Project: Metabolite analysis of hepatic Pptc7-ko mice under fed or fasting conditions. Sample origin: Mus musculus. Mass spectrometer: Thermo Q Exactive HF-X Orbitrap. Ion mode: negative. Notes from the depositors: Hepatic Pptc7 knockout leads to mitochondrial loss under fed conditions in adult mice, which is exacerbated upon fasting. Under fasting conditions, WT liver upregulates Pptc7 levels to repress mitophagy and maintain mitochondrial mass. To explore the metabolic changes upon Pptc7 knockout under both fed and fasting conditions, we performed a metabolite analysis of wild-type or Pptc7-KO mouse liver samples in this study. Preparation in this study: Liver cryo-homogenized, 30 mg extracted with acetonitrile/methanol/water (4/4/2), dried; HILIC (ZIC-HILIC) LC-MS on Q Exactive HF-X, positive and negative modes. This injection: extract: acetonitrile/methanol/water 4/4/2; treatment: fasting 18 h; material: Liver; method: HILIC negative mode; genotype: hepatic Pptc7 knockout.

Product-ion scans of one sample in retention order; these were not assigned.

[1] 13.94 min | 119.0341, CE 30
94.029 <1.000>; 62.735 <0.834>; 50.698 <0.711>; 117.317 <0.689>; 79.840 <0.673>; 75.791 <0.669>; 51.620 <0.664>; 64.798 <0.647>; 51.959 <0.590>; 53.363 <0.580>

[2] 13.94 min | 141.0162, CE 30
59.013 <1.000>; 89.586 <0.034>; 98.822 <0.033>; 122.511 <0.031>; 58.821 <0.030>; 99.211 <0.030>

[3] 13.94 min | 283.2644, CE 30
283.264 <1.000>; 282.956 <0.011>

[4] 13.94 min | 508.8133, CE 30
508.813 <1.000>; 490.803 <0.419>; 412.825 <0.037>

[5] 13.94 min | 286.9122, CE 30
232.925 <1.000>

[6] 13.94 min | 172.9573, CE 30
154.947 <1.000>; 172.957 <0.129>

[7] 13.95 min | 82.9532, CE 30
82.953 <1.000>; 66.958 <0.033>

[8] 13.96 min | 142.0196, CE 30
59.013 <1.000>; 60.016 <0.876>; 76.096 <0.071>; 58.038 <0.067>; 91.988 <0.066>; 126.060 <0.059>

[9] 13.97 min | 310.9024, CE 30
274.881 <1.000>; 292.892 <0.563>

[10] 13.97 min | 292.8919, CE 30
274.881 <1.000>; 292.892 <0.252>; 232.925 <0.155>

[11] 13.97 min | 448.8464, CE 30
412.826 <1.000>

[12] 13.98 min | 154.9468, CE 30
59.013 <1.000>; 154.947 <0.382>; 136.936 <0.040>
